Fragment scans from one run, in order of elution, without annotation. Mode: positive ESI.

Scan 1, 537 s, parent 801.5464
99.0850 31
103.0435 29
115.0801 25
117.0954 100
157.1249 64
175.1371 61
186.1283 32
215.1487 31
233.1788 49
389.2542 40
419.2285 29
447.2919 66
477.2731 38
505.3378 26
535.3049 34
563.3765 27
593.3543 33
621.4190 31
651.3960 24
679.4595 23
709.4384 41
767.4723 38

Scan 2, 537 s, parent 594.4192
87.0506 36
117.0953 100
157.1267 43
175.1375 75
233.1777 42
313.2027 46
331.2078 42
349.1853 70
389.2512 96
418.2497 37
447.2942 64
476.3028 40
505.3327 43
563.3758 57
567.3348 38
581.3564 37
591.0480 68
591.3875 60
591.7133 45
591.8832 64
592.1315 75
592.3851 79

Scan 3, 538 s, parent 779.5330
87.0498 30
99.0856 43
103.0449 20
108.0910 23
115.0805 49
117.0953 100
133.0902 19
157.1091 25
157.1266 38
175.1368 54
186.1293 31
233.1781 50
331.2064 23
389.2534 31
433.2393 31
447.2964 45
505.3344 31
549.3244 26
607.3723 24
665.4159 36
693.9895 67
723.4526 44

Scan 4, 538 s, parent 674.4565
99.0852 18
115.0793 19
117.0967 27
133.0903 31
144.0823 12
157.1291 21
166.0930 15
175.1381 36
177.1168 13
291.2197 12
389.2496 21
447.2921 23
505.3329 17
614.7437 13
619.4210 12
621.4173 13
670.9614 100
671.4600 48
671.7535 12
671.9639 25
672.4102 20
672.7412 20

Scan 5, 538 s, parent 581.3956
87.0497 9
115.0803 6
117.0973 11
133.0895 8
157.1283 6
175.1377 12
299.1417 100
305.1595 6
313.2014 6
331.1786 5
363.2049 6
371.2418 6
389.2551 13
396.2457 6
407.2305 6
447.2929 17
448.2966 5
454.2841 5
505.3340 12
506.3410 5
563.3795 7
578.6958 6

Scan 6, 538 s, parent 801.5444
87.0495 39
99.0856 33
103.0436 33
115.0799 31
117.0954 96
133.0899 34
157.1092 59
157.1239 45
159.1424 34
175.1355 100
186.1305 36
233.1782 85
291.2196 32
389.2532 64
447.2904 76
505.3363 50
563.3787 50
593.3438 31
651.4004 53
709.4300 44
744.8494 27
767.4940 32

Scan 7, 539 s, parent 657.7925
87.0496 41
99.0863 48
115.0800 55
117.0957 100
133.0905 75
144.0814 47
157.1075 37
157.1279 52
175.1371 96
177.1157 67
233.1765 46
389.2501 92
419.2630 36
447.2944 74
505.3379 42
535.3434 38
563.3726 42
593.3829 42
654.7521 56
655.0833 36
655.4252 37
655.9250 33

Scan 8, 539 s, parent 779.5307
81.0365 20
99.0854 34
108.0920 27
115.0809 22
117.0958 94
137.1118 20
157.1271 52
161.0862 21
175.1375 61
186.1287 34
233.1790 28
313.1988 27
389.2506 34
433.2425 27
447.2934 42
491.2827 25
505.3349 26
549.3236 28
607.3672 24
665.4126 41
693.9911 100
723.4482 34

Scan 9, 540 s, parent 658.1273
87.0508 46
89.0652 35
99.0852 82
108.0913 39
115.0809 46
117.0955 91
133.0908 55
144.0809 44
157.1265 90
166.0938 37
175.1358 90
177.1168 41
233.1773 41
389.2538 100
433.2765 41
447.2940 65
505.3333 49
563.3772 49
655.3939 41
655.4316 47
655.9343 36
656.4285 37

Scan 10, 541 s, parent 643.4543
87.0490 31
89.0652 30
99.0854 53
108.0908 31
115.0797 55
117.0952 100
133.0897 73
157.1253 60
175.1369 90
177.1158 45
313.2037 33
389.2527 66
447.2945 68
505.3349 43
539.3024 29
549.3569 41
597.3461 36
611.3713 33
621.4247 35
640.0792 34
640.4186 38
641.4389 32

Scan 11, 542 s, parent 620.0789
87.0486 28
99.0870 21
103.0453 22
115.0790 37
117.0955 55
133.0893 36
175.1376 49
177.1134 22
331.2117 25
389.2504 41
393.2092 23
447.2928 59
477.9933 39
505.3335 33
540.0067 100
558.0133 26
563.3727 35
595.3350 21
616.4050 22
616.7380 22
617.0686 22
617.8954 25

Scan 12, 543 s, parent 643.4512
87.0501 42
89.0645 30
99.0862 43
115.0806 36
117.0956 100
133.0920 32
144.0804 30
175.1375 54
177.1172 30
233.1769 39
313.2003 31
331.2135 43
389.2534 65
433.2647 31
437.2365 38
447.2905 87
491.3023 40
505.3374 45
563.3773 56
621.4139 46
640.0870 40
640.4175 64

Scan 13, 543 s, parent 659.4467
89.0654 22
99.0858 32
103.0446 25
115.0801 32
117.0953 100
133.0931 20
157.1251 31
175.1387 42
233.1788 23
331.2097 20
389.2530 58
447.2971 51
481.2655 31
505.3387 45
513.8212 19
563.3810 26
604.7510 22
605.0809 23
615.9136 21
617.9199 20
655.3903 32
657.7285 22

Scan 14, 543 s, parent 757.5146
99.0853 35
115.0801 29
117.0960 90
157.1071 32
157.1260 40
175.1368 83
186.1268 25
215.1514 22
233.1769 23
313.2000 33
389.2532 59
447.2555 32
447.2915 53
505.3370 45
563.3497 33
621.3818 33
679.4241 32
708.4653 23
711.9577 100
713.9564 57
737.4907 33
738.4755 23

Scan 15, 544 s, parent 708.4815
87.0495 23
89.0650 22
99.0854 31
115.0806 23
117.0958 42
133.0900 35
157.1265 23
175.1384 23
389.2377 19
418.2586 15
463.2918 17
505.3246 16
507.3152 15
520.3245 16
579.3704 15
648.7693 23
649.4435 15
653.4335 24
670.4584 15
670.9595 18
706.4697 100
706.9702 90

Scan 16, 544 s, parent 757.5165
99.0860 27
115.0793 23
117.0600 26
117.0960 76
157.1097 25
157.1258 28
175.1369 47
186.1286 35
233.1793 32
389.2145 24
389.2537 37
447.2600 28
447.2954 50
505.3326 46
563.3433 27
563.3768 27
621.3781 25
679.4271 31
711.9536 100
712.9595 24
713.9640 40
737.4633 26

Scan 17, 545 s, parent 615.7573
87.0481 38
99.0854 73
115.0809 35
117.0964 100
133.0908 63
144.0818 46
175.1365 61
177.1174 45
223.0681 48
233.1753 37
331.2075 36
355.0725 57
356.0757 59
357.0717 57
371.2412 43
389.2513 60
393.2110 43
447.2895 84
505.3350 80
563.3804 42
567.3299 35
581.3499 38

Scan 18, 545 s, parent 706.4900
87.0490 65
89.0650 37
99.0852 33
115.0798 57
117.0951 88
133.0903 94
157.1249 54
166.0949 36
175.1364 77
177.1149 73
389.2569 32
579.3639 34
621.4152 43
637.4144 46
648.7731 100
649.1072 85
649.4334 53
670.4664 34
703.1215 36
703.4481 41
703.7898 45
704.1129 34

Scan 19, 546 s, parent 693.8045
87.0494 50
89.0650 68
99.0857 44
115.0800 88
117.0959 100
133.0899 98
144.0822 44
175.1358 72
177.1158 70
233.1788 57
389.2533 56
391.2311 38
393.2123 44
447.2895 55
505.3291 49
507.3222 46
563.3815 47
621.4170 46
634.0948 81
634.4272 50
691.1074 57
691.4459 46

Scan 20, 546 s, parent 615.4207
87.0494 38
89.0660 43
115.0811 35
117.0952 100
133.0923 48
157.1236 38
175.1360 73
177.1161 44
233.1779 39
285.0155 37
313.2032 40
331.2087 42
349.1880 50
356.0747 31
357.0691 34
371.2420 42
389.2526 79
393.2101 37
447.2914 98
476.2987 41
505.3325 74
563.3709 35

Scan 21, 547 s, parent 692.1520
87.0495 25
89.0656 35
99.0844 35
115.0790 31
117.0950 100
133.0904 55
157.1271 25
175.1369 57
177.1159 44
371.2401 25
389.2506 36
447.2926 44
505.3389 42
535.3446 28
563.3813 30
621.4169 33
634.0957 58
634.4357 60
634.7587 34
667.4262 29
688.7838 66
689.1171 53

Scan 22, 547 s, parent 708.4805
89.0633 29
99.0850 32
115.0792 41
117.0960 54
133.0904 80
157.1282 24
175.1363 58
177.1176 34
233.1775 26
389.2544 28
447.2978 31
491.3096 33
505.3348 27
563.3600 26
648.7704 100
649.1065 57
649.4443 43
653.7695 24
654.0916 25
706.1132 26
706.4667 93
706.9708 95

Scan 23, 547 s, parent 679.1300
87.0491 35
89.0640 43
99.0857 63
108.0911 30
115.0803 39
117.0952 100
133.0898 86
157.1274 37
175.1360 55
177.1164 38
347.2056 29
389.2481 31
432.2682 36
447.2907 39
463.2885 29
505.3314 38
619.4160 29
639.3939 29
676.0957 39
676.4356 51
676.7620 28
677.4133 45

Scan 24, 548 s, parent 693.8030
87.0487 41
89.0646 39
99.0849 73
115.0809 69
117.0952 100
133.0910 87
144.0818 61
157.1268 55
175.1363 73
177.1166 62
233.1773 35
389.2486 57
405.2470 39
447.2926 74
505.3399 53
507.3183 44
563.3782 67
593.3879 33
621.4288 34
634.0942 55
690.7678 39
691.4558 52

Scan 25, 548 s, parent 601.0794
87.0502 27
89.0642 24
99.0849 30
115.0793 44
117.0953 100
133.0903 52
157.1299 33
175.1372 40
177.1177 32
313.2009 33
349.1849 30
363.2031 31
389.2513 57
390.2617 32
396.2427 27
447.2935 77
479.2829 25
505.3354 39
512.3263 26
537.3251 26
563.3771 38
595.3661 36

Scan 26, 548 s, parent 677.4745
87.0491 34
89.0646 51
99.0862 40
115.0802 45
117.0963 70
133.0912 100
157.1268 45
166.0931 29
175.1363 76
177.1167 72
221.1442 35
389.2531 32
393.2110 42
419.2643 31
447.2885 40
505.3307 37
507.3125 31
637.4194 29
674.1012 45
674.4425 68
674.7788 35
675.9338 33

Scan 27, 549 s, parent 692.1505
87.0497 43
89.0648 28
99.0860 37
115.0798 35
117.0964 93
133.0906 90
157.1265 51
175.1364 43
177.1155 30
233.1812 34
389.2512 43
447.2961 51
477.3022 43
505.3349 65
535.3376 31
563.3857 38
621.4166 37
634.4280 43
688.4462 46
688.7833 100
689.1119 56
689.4489 35

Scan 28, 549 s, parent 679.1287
87.0486 31
89.0654 53
99.0849 53
115.0807 55
117.0946 100
133.0916 67
144.0811 38
157.1277 46
175.1375 72
177.1147 40
233.1794 49
389.2498 42
419.2631 31
447.2904 47
563.3765 38
621.4200 27
624.0914 31
675.9363 34
676.0933 35
676.1854 44
676.4324 61
677.4010 47

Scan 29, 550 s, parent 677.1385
89.0655 67
99.0861 53
115.0798 46
117.0956 100
133.0898 88
144.0816 55
157.1272 69
175.1362 77
177.1168 42
233.1796 35
389.2488 34
447.2930 47
498.3113 41
505.3235 34
549.3564 35
567.3233 30
621.4182 39
639.4009 33
673.7747 51
674.1016 63
674.4404 42
675.1016 31

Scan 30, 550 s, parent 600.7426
87.0500 44
99.0849 30
103.0437 41
115.0798 34
117.0963 88
133.0892 29
157.1083 23
157.1284 35
175.1376 58
177.1160 24
313.2043 28
371.2404 31
389.2514 79
390.2581 36
425.2575 22
438.2845 27
447.2948 100
505.3347 70
512.3258 35
563.3751 46
570.3677 23
595.3681 39

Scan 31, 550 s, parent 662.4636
87.0494 36
89.0648 53
99.0858 64
115.0773 32
117.0961 90
133.0910 69
157.1264 48
175.1355 72
177.1154 40
389.2512 37
447.2903 58
449.2710 30
477.3075 31
505.3308 49
623.3963 43
637.4095 33
659.4416 93
659.6934 100
659.7586 48
659.9503 69
660.0970 43
660.1955 54

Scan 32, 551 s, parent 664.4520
87.0499 55
89.0656 83
99.0847 98
108.0916 44
115.0798 77
117.0959 100
133.0911 77
157.1273 55
175.1369 73
177.1162 61
233.1793 67
313.2010 36
371.2468 37
389.2482 69
447.2939 58
505.3328 54
609.4052 69
609.7539 46
621.4146 36
661.4160 78
661.7537 39
662.4309 40

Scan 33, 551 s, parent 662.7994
87.0482 46
89.0641 39
108.0903 35
115.0799 55
117.0962 93
133.0908 68
157.1268 32
175.1362 58
177.1174 48
233.1780 54
349.1855 32
389.2504 56
447.2943 35
505.3330 51
563.3776 68
621.4169 33
659.4401 67
659.6926 89
659.7700 49
659.9426 100
660.1986 43
660.4434 55

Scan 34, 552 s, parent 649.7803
87.0496 58
89.0641 65
99.0856 42
115.0796 47
117.0961 100
133.0911 91
157.1268 61
175.1376 78
177.1176 32
233.1788 45
389.2522 50
391.2294 29
405.2428 32
419.2610 30
435.2570 39
447.2950 62
505.3336 42
551.3400 37
625.3788 32
646.7366 49
647.0729 73
647.4182 53

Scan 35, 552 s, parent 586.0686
87.0481 16
103.0411 13
117.0956 37
133.0920 14
157.1074 13
157.1257 14
175.1374 34
177.1194 16
233.1760 15
299.1407 24
301.1581 100
302.1601 19
313.1979 26
331.2108 19
371.2500 16
389.2546 42
447.3001 30
461.8006 15
505.3311 20
563.3775 20
583.3796 15
584.3749 29

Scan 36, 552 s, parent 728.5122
87.0492 23
99.0846 38
108.0906 28
115.0792 46
117.0955 100
133.0900 32
157.1092 33
157.1244 37
175.1375 80
186.1291 24
233.1786 41
313.2014 25
331.2135 25
389.2513 65
447.2937 76
505.3351 64
506.3404 19
563.3763 57
564.3818 23
621.4219 53
622.4164 18
679.4621 38

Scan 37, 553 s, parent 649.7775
87.0497 51
89.0655 41
99.0856 43
115.0791 35
117.0960 100
133.0900 49
144.0822 31
157.1275 41
175.1374 91
177.1170 30
233.1777 41
347.2061 25
389.2510 29
447.2923 50
477.3074 26
505.3329 36
563.3751 32
581.3500 25
621.4170 36
646.7427 51
647.0783 27
647.4272 27

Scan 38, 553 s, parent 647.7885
87.0483 51
89.0663 46
99.0855 51
108.0900 31
115.0805 39
117.0956 100
133.0907 69
157.1285 36
175.1374 70
177.1161 40
331.2122 29
389.2496 47
391.2316 32
393.2115 35
419.2568 26
447.2957 56
505.3359 33
621.4134 37
644.4111 38
644.7523 60
645.0923 47
645.4239 44

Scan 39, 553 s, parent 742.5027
87.0494 57
99.0854 87
115.0800 73
117.0956 96
133.0909 100
175.1366 92
177.1165 53
380.2471 59
389.2512 92
409.2677 52
438.2919 89
438.7933 64
447.2896 86
467.3090 94
496.3307 55
496.8346 53
505.3365 82
525.3588 67
563.3737 71
621.4147 68
737.5038 61
739.4713 58

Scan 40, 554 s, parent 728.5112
87.0491 27
99.0857 44
108.0907 24
115.0803 41
117.0957 98
133.0904 37
157.1090 32
157.1263 50
175.1377 83
177.1162 28
186.1282 40
233.1772 39
331.2118 29
389.2521 64
447.2936 100
448.2972 27
505.3326 78
563.3766 78
564.3802 33
621.4170 44
679.4611 47
726.7930 27

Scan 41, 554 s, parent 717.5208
87.0490 20
99.0856 19
108.0913 21
115.0798 34
117.0958 100
157.1105 26
157.1249 28
175.1366 74
233.1798 38
313.2035 27
331.2088 25
389.2524 60
447.2939 78
505.3358 65
506.3419 18
563.3757 59
621.4200 51
664.1027 35
679.4593 37
713.8041 38
714.1414 25
714.4725 18

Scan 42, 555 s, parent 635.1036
87.0497 33
89.0658 21
99.0845 22
115.0797 33
117.0954 85
133.0908 43
157.1270 32
175.1377 41
177.1147 22
389.2501 37
417.2625 21
447.2936 43
505.3277 27
509.2993 20
621.4221 20
631.9074 42
632.0651 27
632.1628 100
632.4075 96
632.6573 51
632.9172 22
633.1510 38

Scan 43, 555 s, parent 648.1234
108.0914 32
115.0790 32
117.0949 100
133.0900 32
157.1271 48
175.1374 66
177.1166 32
233.1802 35
313.2007 30
371.2445 28
389.2532 56
393.2134 38
411.2489 29
447.2940 78
505.3351 64
563.3741 44
567.3386 26
621.4183 35
625.3793 28
644.4185 26
644.7552 45
645.0864 45

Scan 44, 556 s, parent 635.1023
87.0497 61
99.0848 40
115.0774 30
117.0958 97
133.0896 75
157.1261 59
175.1364 71
177.1174 33
233.1772 36
331.2056 39
349.1872 49
371.2439 33
389.2537 64
407.2277 32
447.2910 80
505.3320 83
563.3723 44
621.4155 45
631.9069 49
632.1578 100
632.4064 99
632.6581 39

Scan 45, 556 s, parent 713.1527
87.0486 33
89.0650 30
99.0856 40
115.0798 53
117.0960 95
133.0891 72
157.1270 54
173.0993 30
175.1363 100
177.1159 41
233.1777 32
389.2464 40
447.2983 50
454.2887 33
505.3372 37
563.3755 37
621.4203 37
623.3958 34
653.4373 48
653.7720 32
654.1103 30
711.4567 33

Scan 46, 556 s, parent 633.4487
87.0488 28
117.0958 100
133.0904 44
157.1260 32
175.1370 66
233.1791 37
349.1874 30
360.2142 22
371.2426 22
389.2532 55
418.2549 27
447.2903 73
448.2947 24
451.2525 23
476.2953 22
505.3326 52
563.3751 41
581.3566 25
621.4107 32
630.0779 40
630.4103 32
631.9095 68

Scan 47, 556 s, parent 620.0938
87.0497 37
99.0859 34
115.0793 45
117.0961 100
133.0902 52
157.1255 25
175.1373 72
177.1164 25
233.1765 35
313.2003 24
349.1856 22
363.2006 30
389.2507 49
433.2776 29
447.2941 63
477.9897 25
505.3370 32
540.0078 78
558.0172 31
563.3781 25
595.3671 24
618.0654 23

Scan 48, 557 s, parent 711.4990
89.0648 30
99.0854 27
115.0800 39
117.0960 77
133.0913 78
157.1264 70
175.1373 79
177.1178 52
233.1775 28
393.2150 27
447.2769 30
449.2721 35
477.3049 26
505.3317 26
653.4427 34
653.7748 38
695.4715 26
707.7988 54
708.1287 88
708.4685 100
708.8020 34
709.4562 31

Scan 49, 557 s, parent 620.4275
87.0485 36
89.0647 25
115.0813 27
117.0954 100
133.0902 43
175.1379 54
233.1779 27
313.2002 26
331.2119 23
371.2424 29
389.2531 60
421.2425 23
447.2928 68
477.9911 25
483.3073 24
505.3307 36
523.3129 23
537.3276 27
540.0053 84
563.3773 38
581.3555 26
595.3748 30

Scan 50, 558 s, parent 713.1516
87.0494 58
89.0653 57
99.0863 35
108.0907 45
115.0793 42
117.0967 100
133.0911 95
144.0809 36
157.1265 39
175.1374 88
177.1169 43
233.1789 41
389.2504 45
433.2703 38
447.2908 82
505.3259 54
563.3779 40
593.3845 34
651.4374 38
653.7777 48
695.4560 35
711.4409 35

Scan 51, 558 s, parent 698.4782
87.0500 56
99.0864 39
115.0797 62
117.0952 77
133.0904 83
157.1267 43
175.1374 100
177.1175 60
233.1791 49
389.2444 42
391.2316 37
405.2485 38
410.2598 35
447.2851 62
477.3048 37
653.4094 45
695.4520 57
695.7724 57
695.9700 54
696.1033 39
696.2161 44
696.4615 51

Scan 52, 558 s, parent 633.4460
87.0507 31
115.0798 34
117.0957 64
133.0914 41
157.1084 32
157.1248 23
175.1371 32
233.1766 28
313.2045 25
331.2088 30
349.1886 39
360.2148 23
371.2404 35
389.2510 79
447.2919 58
505.3314 65
506.3391 28
563.3752 56
621.4113 49
629.7471 48
630.0785 100
630.4131 77

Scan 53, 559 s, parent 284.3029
70.0712 33
84.0865 100
210.8843 34
266.2906 60
267.2972 46

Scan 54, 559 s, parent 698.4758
87.0487 34
89.0652 43
99.0844 40
115.0801 42
117.0957 100
133.0908 95
157.1264 38
175.1365 64
233.1777 40
447.2873 33
449.2771 40
505.3292 46
563.3743 38
644.0895 40
679.4567 44
681.4376 48
695.4527 48
695.7695 49
695.9679 58
696.1093 38
696.2232 60
696.4696 63

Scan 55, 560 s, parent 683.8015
87.0501 39
89.0654 39
99.0850 52
115.0805 52
117.0959 100
133.0901 79
151.0903 44
175.1370 64
177.1167 51
233.1779 52
403.2471 36
435.2569 34
447.2890 56
449.2693 36
477.3029 36
621.4114 33
651.4226 38
667.4258 33
680.7616 42
681.1000 64
681.4412 85
681.9598 35

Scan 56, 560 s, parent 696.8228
87.0499 46
99.0863 73
115.0799 38
117.0957 100
133.0919 76
151.0889 26
157.1256 40
175.1366 55
177.1164 36
233.1772 32
389.2552 33
447.2883 59
477.3063 30
505.3328 36
563.3765 27
607.3994 37
623.4048 27
644.4211 25
693.4559 60
693.7928 55
694.1216 31
694.4511 27

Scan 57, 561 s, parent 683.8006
87.0495 34
89.0652 60
99.0860 60
115.0798 41
117.0951 100
133.0909 99
157.1263 36
175.1377 56
177.1173 44
233.1791 39
389.2508 55
403.2534 33
405.2448 34
419.2634 35
447.2938 34
628.7586 35
629.0974 38
680.7661 33
681.0975 34
681.4421 65
681.7167 32
681.9523 34

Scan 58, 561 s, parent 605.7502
87.0494 40
115.0802 30
117.0949 63
133.0915 24
175.1370 40
186.1282 28
313.2019 35
331.2116 25
371.2384 27
377.2146 31
389.2530 71
403.2490 26
432.2750 40
447.2939 100
461.2919 45
490.3094 28
505.3367 55
519.3304 27
551.3428 28
563.3757 48
564.3848 23
603.4070 37

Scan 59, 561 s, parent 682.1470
87.0499 64
89.0642 69
99.0850 47
108.0906 39
115.0799 42
117.0957 95
133.0901 85
157.1252 43
175.1367 67
177.1157 59
233.1775 40
389.2505 64
437.2395 33
447.2984 56
505.3330 52
637.4108 33
678.4423 34
678.7783 53
679.1163 100
679.4457 73
679.6863 56
679.9397 42

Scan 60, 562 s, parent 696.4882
87.0499 19
99.0861 19
108.0917 16
115.0790 20
117.0961 33
133.0903 25
144.0821 15
157.1259 18
175.1364 29
331.2118 14
389.2514 28
447.2927 28
505.3366 34
563.3712 18
621.4161 20
655.3873 14
679.4562 20
692.7840 56
693.1159 100
693.4536 96
693.7838 44
694.1225 17

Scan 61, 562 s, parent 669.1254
87.0505 50
89.0656 32
99.0846 40
115.0790 33
117.0960 100
133.0908 87
157.1273 53
175.1374 66
177.1167 36
377.2150 34
389.2491 36
405.2462 30
419.2642 39
447.2878 51
477.3001 36
505.3354 54
563.3752 34
565.3550 31
609.3875 34
621.4160 41
666.4207 46
666.7545 40

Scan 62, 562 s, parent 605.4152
89.0625 31
99.0856 43
115.0797 43
117.0959 100
157.1069 32
157.1274 44
175.1393 56
186.1294 37
233.1796 31
313.2010 58
331.2123 43
374.2321 31
377.2202 36
389.2532 95
435.2585 29
447.2970 75
448.2941 37
461.2842 29
490.3181 36
505.3371 98
563.3764 63
603.4060 77

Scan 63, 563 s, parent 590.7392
87.0496 28
108.0913 23
117.0953 60
175.1366 45
177.1183 22
233.1757 29
371.2418 23
380.2501 22
389.2529 62
391.2330 32
409.2689 25
410.2545 30
447.2959 78
468.3039 23
505.3399 34
563.3726 44
565.3632 28
587.8786 42
588.1296 90
588.3837 100
588.6383 36
588.8885 59

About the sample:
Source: Mus musculus
Acquired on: impact
Study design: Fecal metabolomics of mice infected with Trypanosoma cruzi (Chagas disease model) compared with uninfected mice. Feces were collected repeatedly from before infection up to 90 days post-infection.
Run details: treatment: Trypanosoma cruzi infection (CL+Luc); material: feces; health: Chagas disease (infected); method: LC-MS C18 positive ESI, maXis Impact; latitude and longitude as deposited: 32.84 N, 117.26 W; extract: 50% methanol; time: day 49 post-infection; infection phase: post
